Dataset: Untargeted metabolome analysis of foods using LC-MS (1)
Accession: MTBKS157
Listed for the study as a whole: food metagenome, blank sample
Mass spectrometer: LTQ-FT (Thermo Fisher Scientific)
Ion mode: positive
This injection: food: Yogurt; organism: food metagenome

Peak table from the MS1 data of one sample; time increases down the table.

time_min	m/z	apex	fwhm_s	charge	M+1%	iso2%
92.02	964.820	6.9e3	289	-	-	-
92.02	519.209	6.2e3	159	-	-	-
92.02	849.521	5.3e3	208	-	-	-
92.11	480.335	6.7e3	26	-	-	-
92.19	297.242	4.5e4	564	1	22	-
92.19	967.424	4.8e3	24	-	-	-
92.24	942.634	4.8e4	40	1	56	18
92.24	962.238	7.2e3	70	-	-	-
92.24	562.950	5.6e3	38	-	-	-
92.31	463.307	4.7e3	40	-	-	-
92.35	674.503	1.7e4	27	1	38	-
92.51	898.609	7.4e4	40	1	51	17
92.51	535.837	4.9e3	16	-	-	-
92.56	881.590	4.7e3	39	-	-	-
92.64	628.386	6.3e3	94	-	-	-
92.68	630.477	1.5e4	27	1	37	-
92.68	919.535	4.7e3	15	-	-	-
92.81	837.555	9.8e3	36	-	-	-
92.86	854.582	9.9e4	39	1	46	16
92.86	614.737	5.3e3	226	-	-	-
92.86	516.971	4.9e3	247	-	-	-
92.91	875.511	6.0e3	30	1	65	-
92.91	750.202	5.3e3	107	-	-	-
92.96	843.093	7.0e3	78	-	-	-
92.96	838.560	5.2e3	37	-	-	-
93.01	611.506	4.6e3	24	-	-	-
93.05	832.482	4.9e3	57	-	-	-
93.11	586.453	1.3e4	30	1	30	-
93.16	810.556	1.2e5	42	1	50	13
93.22	793.530	1.6e4	42	1	49	-
93.22	831.488	8.2e3	33	-	-	-
93.22	824.570	6.5e3	46	-	-	-
93.22	1120.597	4.7e3	15	-	-	-
93.26	967.410	4.9e3	127	-	-	-
93.31	269.247	6.7e3	41	-	-	-
93.31	535.840	5.7e3	24	-	-	-
93.41	542.426	1.3e4	31	1	32	-
93.45	749.504	2.1e4	42	1	44	10
93.45	832.493	4.6e3	44	1	58	-
93.50	766.530	1.5e5	39	1	45	12
93.50	780.549	7.7e3	39	1	54	-
93.50	444.299	6.1e3	540	-	-	-
93.55	279.159	1.0e4	45	-	-	-
93.55	787.461	9.8e3	45	1	47	-
93.55	761.462	4.9e3	49	-	-	-
93.55	563.830	4.6e3	106	-	-	-
93.60	962.238	5.8e3	137	-	-	-
93.60	562.070	5.4e3	66	-	-	-
93.60	490.269	5.1e3	124	-	-	-
93.60	562.949	4.8e3	78	-	-	-
93.68	454.251	7.2e3	114	-	-	-
93.74	498.400	8.5e3	30	-	-	-
93.81	705.478	2.3e4	41	1	45	-
93.86	722.504	1.6e5	41	1	41	11
93.86	743.433	1.0e4	38	1	57	17
93.86	736.520	9.1e3	38	1	44	-
93.86	372.346	5.6e3	19	-	-	-
93.86	843.089	5.5e3	52	-	-	-
93.92	519.210	6.6e3	86	-	-	-
93.98	611.506	2.4e4	25	1	43	-
93.98	299.221	1.0e4	30	-	-	-
93.98	321.166	6.1e3	34	-	-	-
93.98	744.435	5.5e3	35	-	-	-
94.12	454.375	7.2e3	22	-	-	-
94.12	1120.611	4.7e3	85	-	-	-
94.18	678.478	1.6e5	42	1	38	11
94.18	661.451	2.5e4	38	1	35	-
94.18	692.494	1.1e4	42	1	41	-
94.18	562.069	4.8e3	68	-	-	-
94.18	683.435	4.6e3	42	-	-	-
94.23	699.408	9.6e3	46	-	-	-
94.42	259.227	4.5e3	27	-	-	-
94.49	634.452	1.4e5	41	1	38	9
94.49	617.426	2.0e4	44	1	34	-
94.49	648.468	1.0e4	37	1	34	-
94.62	655.382	8.0e3	48	1	52	-
94.69	750.203	5.5e3	61	-	-	-
94.75	612.641	5.9e3	17	-	-	-
94.75	561.192	4.6e3	113	-	-	-
94.80	843.092	6.1e3	25	-	-	-
94.86	590.426	1.2e5	42	1	35	8
94.86	573.400	2.0e4	42	1	36	-
94.86	552.375	1.5e4	21	1	36	-
94.86	611.356	7.1e3	52	1	51	-
94.91	604.441	9.8e3	42	-	-	-
95.12	560.415	1.0e4	44	-	-	-
95.12	626.411	9.1e3	49	-	-	-
95.19	546.400	8.9e4	41	1	33	7
95.25	529.373	1.6e4	41	1	32	-
95.25	567.330	4.9e3	42	-	-	-
95.30	959.676	4.6e3	43	-	-	-
95.42	301.273	9.4e3	37	-	-	-
95.47	864.619	7.0e3	21	-	-	-
95.47	329.288	6.2e3	92	-	-	-
95.47	962.243	5.9e3	26	-	-	-
95.47	967.428	5.4e3	37	-	-	-
95.47	675.750	4.9e3	179	-	-	-
95.54	502.373	4.7e4	44	1	28	-
95.54	485.347	1.0e4	36	-	-	-
95.54	516.389	8.9e3	44	1	41	-
95.60	314.269	6.1e3	70	-	-	-
95.60	1120.610	5.3e3	49	-	-	-
95.60	459.281	5.3e3	150	-	-	-
95.73	441.323	6.9e3	32	-	-	-
95.73	472.363	6.9e3	39	-	-	-
95.79	458.347	2.5e4	39	1	26	-
95.79	820.594	9.5e3	32	-	-	-
95.79	454.254	5.9e3	49	-	-	-
95.96	414.322	1.0e4	36	1	28	-
95.96	1084.659	1.0e4	37	1	63	-
95.96	454.280	7.5e3	562	-	-	-
95.96	964.822	5.3e3	32	-	-	-
95.96	1120.597	4.8e3	45	-	-	-
95.96	824.568	4.7e3	29	-	-	-
95.96	324.289	4.5e3	29	-	-	-
96.01	428.336	4.5e3	59	-	-	-
96.07	283.263	3.7e4	118	1	18	-
96.13	776.575	1.0e4	32	1	45	-
96.18	359.261	2.9e4	1219	-	-	-
96.22	1040.630	2.1e4	39	1	65	28
96.27	299.258	1.3e4	77	-	-	-
96.32	843.089	5.6e3	14	-	-	-
96.32	780.544	5.5e3	48	-	-	-
96.39	685.525	5.4e3	151	-	-	-
96.50	996.604	5.0e4	38	1	61	20
96.50	227.200	2.9e4	30	1	14	-
96.50	732.546	1.1e4	31	1	36	-
96.50	671.547	9.7e3	188	1	56	-
96.50	626.410	7.4e3	30	-	-	-
96.55	268.227	7.3e3	24	-	-	-
96.55	360.260	6.1e3	176	-	-	-
96.59	962.240	6.6e3	67	-	-	-
96.59	562.950	5.3e3	154	-	-	-
96.59	980.586	4.9e3	20	-	-	-
96.63	966.594	5.0e3	29	-	-	-
96.73	952.578	8.2e4	40	1	61	21
96.73	736.518	6.3e3	23	-	-	-
96.77	688.519	1.1e4	30	1	36	-
96.77	935.550	9.6e3	40	1	72	-
96.77	973.509	6.1e3	26	-	-	-
96.81	473.284	6.2e3	23	-	-	-
96.87	403.232	9.3e4	27	1	21	-
96.87	487.301	1.8e4	27	1	24	-
96.87	434.275	1.7e4	27	1	23	-
96.87	420.259	1.3e4	27	-	-	-
96.93	425.214	1.1e4	27	-	-	-
96.93	329.159	6.1e3	31	-	-	-
96.93	692.493	5.8e3	49	-	-	-
96.93	441.189	5.4e3	31	-	-	-
96.98	908.552	8.5e4	38	1	63	20
96.98	891.525	1.4e4	38	1	76	27
97.05	345.282	1.5e4	452	1	24	-
97.05	922.566	6.4e3	32	1	62	-
97.05	929.478	5.9e3	38	1	46	-
97.13	654.531	6.9e3	143	-	-	-
97.13	560.320	4.7e3	77	-	-	-
97.19	327.271	9.9e4	249	1	23	-
97.19	644.495	1.1e4	33	1	35	-
97.19	885.452	5.8e3	38	-	-	-
97.19	479.207	4.7e3	184	-	-	-
97.24	849.516	5.8e3	37	-	-	-
97.24	667.511	4.6e3	248	-	-	-
97.30	864.526	8.1e4	41	1	58	18
97.30	653.528	1.3e4	158	-	-	-
97.30	847.501	1.2e4	45	-	-	-
97.36	878.543	6.8e3	38	1	61	-
97.42	967.415	4.6e3	35	-	-	-
97.50	600.469	9.0e3	34	-	-	-
97.50	648.474	5.3e3	53	-	-	-
97.56	820.500	7.4e4	42	1	57	17
97.56	962.240	7.7e3	131	-	-	-
97.56	613.801	7.3e3	52	-	-	-
97.56	834.520	7.1e3	23	-	-	-
97.56	750.200	5.6e3	38	-	-	-
97.62	803.474	1.2e4	42	-	-	-
97.62	519.210	6.9e3	196	-	-	-
97.62	604.443	5.7e3	30	-	-	-
97.62	747.086	4.9e3	464	-	-	-
97.69	520.269	1.1e5	27	1	36	6
97.69	506.254	8.6e4	27	1	36	6
97.69	489.227	6.2e4	27	1	33	-
97.69	573.296	4.6e4	27	1	41	-
97.69	534.285	1.7e4	23	1	41	-
97.69	527.182	8.7e3	19	-	-	-
97.69	517.715	5.9e3	140	-	-	-
97.74	559.281	2.9e4	27	1	34	-
97.74	759.447	1.0e4	36	-	-	-
97.81	776.473	6.2e4	40	1	52	15
97.81	790.493	9.5e3	40	-	-	-
97.81	561.194	4.8e3	106	-	-	-
97.88	556.442	8.4e3	36	-	-	-
97.88	964.820	6.1e3	28	-	-	-
97.88	516.971	5.8e3	36	-	-	-
97.88	959.674	4.5e3	59	-	-	-
97.94	612.643	4.6e3	154	-	-	-
98.02	732.447	4.7e4	39	1	49	14
98.09	746.468	7.1e3	31	-	-	-
98.09	228.232	6.2e3	24	-	-	-
98.17	688.521	9.9e3	25	1	44	-
98.17	715.421	9.3e3	32	-	-	-
98.22	658.511	6.2e3	70	1	41	-
98.28	688.420	2.6e4	40	1	51	14
98.28	671.393	6.4e3	36	-	-	-
98.28	512.415	5.4e3	40	-	-	-
98.34	702.437	7.0e3	37	1	55	-
98.34	672.405	5.3e3	25	1	52	-
98.50	644.395	1.6e4	34	1	37	-
98.50	445.120	1.2e4	28	1	44	22
98.50	463.131	6.8e3	28	1	45	-
98.55	644.494	1.1e4	27	1	45	-
98.55	480.157	6.6e3	28	-	-	-
98.55	468.390	5.8e3	20	-	-	-
98.73	600.369	8.5e3	39	1	39	-
98.85	600.468	1.1e4	27	1	36	-
98.85	790.581	6.1e3	73	-	-	-
98.89	716.557	4.9e3	150	-	-	-
98.94	613.798	6.2e3	30	-	-	-
98.94	733.502	4.8e3	27	-	-	-
99.05	746.565	5.0e3	72	-	-	-
99.21	556.443	1.3e4	27	1	32	-
99.21	964.815	5.4e3	38	-	-	-
99.21	967.409	4.6e3	82	-	-	-
99.36	454.253	4.6e3	43	-	-	-
99.47	512.416	1.2e4	27	1	34	-
99.47	641.567	4.9e3	41	-	-	-
99.66	878.639	4.7e3	46	1	71	-
99.82	468.389	1.0e4	30	1	35	-
99.82	685.635	5.4e3	76	-	-	-
99.97	580.405	1.4e4	45	-	-	-
100.06	668.608	4.9e3	107	-	-	-
100.10	644.591	1.2e4	81	1	39	-
100.10	407.336	6.2e3	18	-	-	-
100.16	639.539	7.7e4	12	1	41	-
100.16	424.363	1.8e4	16	1	19	-
100.16	952.834	1.5e4	21	-	-	-
100.16	717.503	1.4e4	23	-	-	-
100.16	1120.608	7.4e3	16	-	-	-
100.16	581.409	5.6e3	49	-	-	-
100.16	204.087	5.0e3	25	-	-	-
100.21	426.288	3.5e4	891	1	26	-
100.21	614.485	2.1e4	68	1	46	-
100.21	790.585	1.5e4	25	1	59	-
100.21	360.150	1.1e4	64	-	-	-
100.21	716.554	1.0e4	52	-	-	-
100.21	516.971	9.6e3	28	-	-	-
100.21	777.476	9.4e3	54	-	-	-
100.21	834.612	9.3e3	37	-	-	-
100.21	677.016	8.0e3	36	-	-	-
100.21	750.194	7.7e3	20	-	-	-
100.21	490.270	7.1e3	76	-	-	-
100.21	378.284	5.8e3	30	-	-	-
100.21	673.220	4.6e3	33	-	-	-
100.27	663.453	4.6e4	82	-	-	-
100.27	458.279	2.4e4	239	-	-	-
100.27	380.337	2.0e4	16	-	-	-
100.27	760.465	1.7e4	244	-	-	-
100.27	848.509	1.7e4	21	-	-	-
100.27	394.353	1.7e4	19	-	-	-
100.27	363.310	1.5e4	17	-	-	-
100.27	843.092	1.2e4	25	-	-	-
100.27	685.523	8.8e3	58	-	-	-
100.27	688.427	6.7e3	23	-	-	-
100.27	665.466	5.8e3	27	-	-	-
100.27	749.533	5.8e3	23	-	-	-
100.27	760.583	5.3e3	24	-	-	-
100.27	967.817	4.8e3	22	-	-	-
100.32	694.496	4.5e4	73	-	-	-
100.32	454.281	1.4e4	79	-	-	-
100.32	628.500	1.4e4	66	-	-	-
100.32	996.603	9.0e3	57	-	-	-
100.32	708.518	8.8e3	54	-	-	-
100.32	959.668	8.4e3	38	-	-	-
100.32	610.569	5.7e3	27	-	-	-
100.32	644.391	5.2e3	23	-	-	-
100.32	965.813	5.1e3	27	-	-	-
100.35	680.481	3.1e4	58	1	51	-
100.35	408.278	2.3e4	155	-	-	-
100.35	350.326	1.6e4	20	-	-	-
100.35	865.528	1.4e4	46	-	-	-
100.35	716.439	1.3e4	121	-	-	-
100.35	953.584	1.1e4	30	-	-	-
100.35	319.284	1.1e4	18	-	-	-
100.35	892.539	9.8e3	46	-	-	-
100.35	672.415	7.8e3	51	-	-	-
100.35	365.105	5.6e3	46	-	-	-
100.35	407.281	5.4e3	24	-	-	-
100.39	570.458	3.2e4	41	1	30	-
100.39	664.457	2.2e4	68	-	-	-
100.39	336.310	1.5e4	18	-	-	-
100.39	952.853	9.0e3	17	-	-	-
100.39	849.518	8.2e3	120	-	-	-
100.39	764.534	8.0e3	56	-	-	-
100.39	936.571	6.8e3	42	-	-	-
100.39	468.256	5.7e3	30	-	-	-
100.39	275.258	5.7e3	30	-	-	-
100.39	377.326	5.3e3	12	-	-	-
100.42	695.499	2.3e4	54	1	24	-
100.42	746.563	1.8e4	24	-	-	-
100.42	461.197	9.4e3	46	-	-	-
100.42	392.267	9.4e3	295	-	-	-
100.42	688.422	7.1e3	49	-	-	-
100.42	673.209	6.8e3	20	-	-	-
100.42	357.245	6.7e3	36	-	-	-
100.42	847.053	6.4e3	20	-	-	-
100.42	629.501	6.2e3	25	-	-	-
100.47	733.509	2.6e4	79	-	-	-
100.47	584.474	1.4e4	40	1	33	-
100.47	472.258	1.3e4	101	-	-	-
100.47	422.258	1.1e4	93	-	-	-
100.47	447.217	1.1e4	113	-	-	-
100.47	641.563	9.4e3	27	-	-	-
100.47	459.286	5.9e3	30	-	-	-
100.47	709.515	5.5e3	33	-	-	-
100.47	311.221	5.3e3	30	-	-	-
100.51	526.432	3.3e4	38	1	32	-
100.51	440.268	3.3e4	126	1	32	-
100.51	249.206	1.6e4	175	-	-	-
100.51	540.448	1.4e4	104	-	-	-
100.51	821.502	1.2e4	40	-	-	-
100.51	561.194	7.9e3	49	-	-	-
100.51	394.244	4.8e3	25	-	-	-
100.55	378.249	9.5e3	146	-	-	-
100.55	479.315	7.6e3	139	-	-	-
100.55	465.380	5.5e3	33	-	-	-
100.55	390.262	4.7e3	43	-	-	-
100.55	564.879	4.5e3	52	-	-	-
100.61	482.405	2.6e4	46	1	30	-
100.61	674.463	2.4e4	12	-	-	-
100.61	702.537	2.0e4	28	1	48	-
100.61	612.647	9.1e3	48	-	-	-
100.61	436.273	8.4e3	52	-	-	-
100.61	266.232	7.9e3	64	-	-	-
100.61	479.207	7.7e3	49	-	-	-
100.61	628.391	6.3e3	67	-	-	-
100.61	667.513	6.3e3	52	-	-	-
100.61	481.133	6.0e3	21	-	-	-
100.67	804.492	1.7e4	223	1	49	-
100.67	654.528	8.7e3	76	-	-	-
100.67	580.404	8.5e3	13	-	-	-
100.67	563.831	7.7e3	115	-	-	-
100.67	459.284	6.0e3	74	-	-	-
100.67	406.243	5.9e3	45	-	-	-
100.67	735.515	5.0e3	27	-	-	-
100.71	658.511	2.3e4	27	1	31	-
100.71	438.379	2.0e4	40	1	31	-
100.71	672.526	1.1e4	54	-	-	-
100.71	409.280	6.3e3	88	-	-	-
100.71	280.248	5.4e3	36	-	-	-
100.77	421.352	6.6e3	40	-	-	-
100.82	717.502	1.2e4	15	1	56	-
100.82	562.070	1.1e4	59	-	-	-
100.82	774.597	9.5e3	52	-	-	-
100.82	410.238	6.4e3	123	-	-	-
100.87	734.510	1.3e4	59	-	-	-
100.87	301.273	1.1e4	43	-	-	-
100.87	360.277	5.0e3	111	-	-	-
100.91	519.210	1.2e4	58	-	-	-
100.91	460.358	1.2e4	68	-	-	-
100.91	821.513	7.7e3	15	-	-	-
100.91	399.290	7.6e3	81	-	-	-
100.91	377.325	6.9e3	25	-	-	-
100.91	613.690	6.6e3	75	-	-	-
100.91	476.291	6.2e3	24	-	-	-
100.91	284.267	5.3e3	60	-	-	-
100.91	653.604	4.9e3	34	-	-	-
100.91	671.970	4.6e3	22	-	-	-
100.96	747.520	3.3e4	70	1	64	-
100.96	336.326	2.1e4	24	1	28	-
100.96	422.293	1.5e4	144	-	-	-
100.96	517.716	1.3e4	28	-	-	-
100.96	964.823	1.2e4	82	-	-	-
100.96	1120.632	9.6e3	31	-	-	-
100.96	475.315	8.5e3	28	-	-	-
100.96	673.218	7.0e3	58	-	-	-
100.96	417.293	6.6e3	21	-	-	-
100.96	468.262	5.5e3	58	-	-	-
100.96	715.544	5.1e3	15	-	-	-
100.96	541.448	4.8e3	44	-	-	-
101.02	654.332	2.1e5	14	1	36	-
101.02	637.305	1.6e5	14	1	37	-
101.02	707.359	6.4e4	14	-	-	-
101.02	668.346	4.5e4	14	-	-	-
101.02	967.603	4.4e4	11	-	-	-
101.02	949.592	3.3e4	14	-	-	-
101.02	721.372	3.0e4	14	-	-	-
101.02	953.856	1.5e4	30	-	-	-
101.02	436.305	1.2e4	17	-	-	-
101.02	516.970	9.8e3	217	-	-	-
101.02	966.818	9.4e3	68	-	-	-
101.02	706.586	9.2e3	62	-	-	-
101.02	1120.596	8.3e3	126	-	-	-
101.02	431.276	8.2e3	80	-	-	-
101.02	612.185	5.7e3	54	-	-	-
101.02	468.254	5.5e3	30	-	-	-
101.02	511.307	5.2e3	13	-	-	-
101.02	561.635	5.0e3	31	-	-	-
101.08	653.521	1.7e4	125	-	-	-
101.08	613.799	1.4e4	68	-	-	-
101.08	562.950	1.3e4	235	-	-	-
101.08	821.503	9.3e3	59	-	-	-
